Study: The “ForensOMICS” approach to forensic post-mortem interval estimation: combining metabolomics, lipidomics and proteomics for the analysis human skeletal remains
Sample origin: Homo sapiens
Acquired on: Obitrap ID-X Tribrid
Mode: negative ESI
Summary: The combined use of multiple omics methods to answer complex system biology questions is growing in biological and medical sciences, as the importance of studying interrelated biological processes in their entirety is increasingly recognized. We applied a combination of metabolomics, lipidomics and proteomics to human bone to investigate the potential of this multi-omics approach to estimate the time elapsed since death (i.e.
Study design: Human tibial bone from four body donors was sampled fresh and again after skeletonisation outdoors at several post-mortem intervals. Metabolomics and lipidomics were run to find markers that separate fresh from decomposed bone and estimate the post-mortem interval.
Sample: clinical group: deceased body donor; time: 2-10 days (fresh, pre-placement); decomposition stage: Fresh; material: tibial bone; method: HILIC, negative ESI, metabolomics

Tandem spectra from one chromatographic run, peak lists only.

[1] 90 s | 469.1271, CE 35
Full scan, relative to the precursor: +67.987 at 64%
major, 20-100%: 423.121, 362.752, 333.071, 204.868, 151.162.

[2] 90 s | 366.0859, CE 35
major, 20-100%: 322.095, 215.140, 170.823, 73.072.

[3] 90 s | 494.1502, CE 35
major, 20-100%: 173.411, 173.402. minor, 0-20%: 435.554, 369.454, 205.124, 128.013, 111.397, 104.260, 88.577, 76.129, 75.701, 69.676.

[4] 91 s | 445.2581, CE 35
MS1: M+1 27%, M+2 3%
major, 20-100%: 112.985, 68.995.

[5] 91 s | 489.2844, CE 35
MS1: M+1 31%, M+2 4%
major, 20-100%: 112.985, 68.995.

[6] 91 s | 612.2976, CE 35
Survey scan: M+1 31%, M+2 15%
major, 20-100%: 112.985. minor, 0-20%: 482.360, 436.497, 432.795, 319.081, 182.175, 158.048, 147.008, 86.937, 76.978.

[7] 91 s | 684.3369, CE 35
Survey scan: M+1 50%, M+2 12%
major, 20-100%: 112.985. minor, 0-20%: 535.366, 535.247, 460.701, 373.680, 371.790, 318.993, 291.688, 274.140, 239.937.

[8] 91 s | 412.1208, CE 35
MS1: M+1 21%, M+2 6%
major, 20-100%: 112.985, 68.995.

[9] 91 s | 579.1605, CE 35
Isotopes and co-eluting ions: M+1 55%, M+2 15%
major, 20-100%: 112.985. minor, 0-20%: 539.149, 528.723, 504.673, 484.408, 102.010.

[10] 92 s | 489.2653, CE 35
major, 20-100%: 112.985, 68.995.

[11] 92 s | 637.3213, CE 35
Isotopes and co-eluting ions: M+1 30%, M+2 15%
major, 20-100%: 112.985. minor, 0-20%: 591.473, 426.664, 359.097, 345.265, 329.820, 195.838, 167.911, 164.186.

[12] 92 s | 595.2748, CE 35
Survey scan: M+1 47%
major, 20-100%: 112.985. minor, 0-20%: 444.196, 294.233, 247.935, 243.848, 226.873, 217.183, 189.910, 166.028, 149.128, 97.988, 82.013, 79.967.

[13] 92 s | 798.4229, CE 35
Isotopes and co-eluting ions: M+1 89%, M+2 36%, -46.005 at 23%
major, 20-100%: 528.929, 266.096, 168.187, 163.827, 112.985. minor, 0-20%: 118.036, 112.907, 111.111, 102.888, 98.935, 90.076.

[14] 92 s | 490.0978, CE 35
major, 20-100%: 173.410, 173.401, 112.985, 68.995. minor, 0-20%: 409.506, 309.621, 290.562, 287.599, 188.437, 149.600, 146.300, 111.819, 107.074, 85.746.

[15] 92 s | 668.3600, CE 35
major, 20-100%: 411.256, 112.985. minor, 0-20%: 417.979, 274.972, 251.265, 141.952.

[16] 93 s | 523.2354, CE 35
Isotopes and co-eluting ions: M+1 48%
major, 20-100%: 377.871, 342.029, 241.769, 112.985, 96.941, 90.034, 86.026.

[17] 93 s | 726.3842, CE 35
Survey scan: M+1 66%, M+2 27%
major, 20-100%: 112.986. minor, 0-20%: 723.637, 669.233, 338.680, 321.661, 179.797, 161.838, 138.895, 113.989, 107.045, 97.116.

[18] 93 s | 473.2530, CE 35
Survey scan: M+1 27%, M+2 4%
major, 20-100%: 112.985, 68.995. minor, 0-20%: 300.308, 116.024, 114.953.

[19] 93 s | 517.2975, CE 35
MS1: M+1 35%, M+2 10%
major, 20-100%: 112.985. minor, 0-20%: 243.066, 113.988, 74.990.

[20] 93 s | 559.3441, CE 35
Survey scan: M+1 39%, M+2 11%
major, 20-100%: 112.985. minor, 0-20%: 331.250, 221.886, 113.988, 107.103.

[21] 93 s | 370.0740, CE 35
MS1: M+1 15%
major, 20-100%: 112.985, 68.995. minor, 0-20%: 356.382, 324.213, 296.173, 64.065.

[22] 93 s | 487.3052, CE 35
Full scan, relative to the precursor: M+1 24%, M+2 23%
major, 20-100%: 112.985, 68.995. minor, 0-20%: 389.179, 372.701, 358.444, 255.244, 229.189, 186.203, 177.929, 130.839.

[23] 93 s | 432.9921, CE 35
major, 20-100%: 432.993, 389.001, 330.201, 320.355, 277.109, 232.754, 212.903, 112.985, 92.067, 68.909.

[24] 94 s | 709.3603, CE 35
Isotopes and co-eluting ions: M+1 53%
major, 20-100%: 709.356, 151.094, 112.986, 106.034, 104.063.

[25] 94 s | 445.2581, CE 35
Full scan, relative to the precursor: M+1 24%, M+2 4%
major, 20-100%: 112.985, 68.995.

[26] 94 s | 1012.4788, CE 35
major, 20-100%: 966.441, 958.306, 899.722, 847.653, 490.132, 481.547, 386.970, 372.825, 242.057, 239.899, 130.962, 116.946, 103.067.

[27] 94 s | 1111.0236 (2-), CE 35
major, 20-100%: 173.408. minor, 0-20%: 883.669, 395.744, 266.749, 203.015, 184.918, 174.156, 169.621.

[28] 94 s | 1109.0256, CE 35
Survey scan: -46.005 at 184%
major, 20-100%: 1064.063, 819.258, 793.605, 789.878, 324.845, 284.833, 177.144, 135.108, 130.899, 119.148.

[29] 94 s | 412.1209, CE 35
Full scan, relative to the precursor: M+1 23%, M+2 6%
major, 20-100%: 112.985, 68.995.

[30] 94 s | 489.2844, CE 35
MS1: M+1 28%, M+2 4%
major, 20-100%: 112.985, 68.995.

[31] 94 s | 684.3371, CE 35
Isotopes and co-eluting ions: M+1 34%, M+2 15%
major, 20-100%: 112.985. minor, 0-20%: 675.219, 645.252, 406.804, 315.119, 219.822, 212.869, 169.811, 107.102.

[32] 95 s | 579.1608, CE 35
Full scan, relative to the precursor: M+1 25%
major, 20-100%: 112.985. minor, 0-20%: 532.479, 429.387, 409.231, 370.050, 309.153, 283.154, 107.098.

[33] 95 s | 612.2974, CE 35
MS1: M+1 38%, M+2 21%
major, 20-100%: 112.985. minor, 0-20%: 589.299, 566.294, 357.074, 257.182, 225.236, 208.021, 204.041, 204.013, 160.013, 118.901.

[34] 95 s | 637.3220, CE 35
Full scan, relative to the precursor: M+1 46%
major, 20-100%: 112.985. minor, 0-20%: 464.133, 275.193, 213.083, 176.116, 130.020.

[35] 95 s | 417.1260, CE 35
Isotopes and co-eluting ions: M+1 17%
major, 20-100%: 303.134, 285.123, 112.985. minor, 0-20%: 256.133, 189.029, 174.042, 104.929, 74.874, 68.995.

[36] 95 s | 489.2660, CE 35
major, 20-100%: 112.985, 68.995.

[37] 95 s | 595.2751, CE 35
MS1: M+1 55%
major, 20-100%: 218.984, 128.007, 112.985. minor, 0-20%: 587.107, 556.067, 313.364, 165.107, 85.979.

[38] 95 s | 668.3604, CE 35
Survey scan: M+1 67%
major, 20-100%: 112.985. minor, 0-20%: 551.874, 251.177, 192.068, 189.769, 160.980, 107.120, 105.949, 86.888, 83.924.

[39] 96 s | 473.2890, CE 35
major, 20-100%: 112.985, 68.995. minor, 0-20%: 465.783, 304.028, 248.282, 97.975.

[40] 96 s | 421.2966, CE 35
major, 20-100%: 316.981, 112.985, 89.024. minor, 0-20%: 376.873, 332.018, 278.835, 203.782, 194.165, 165.007, 161.190, 152.054, 118.002, 107.072, 68.995.
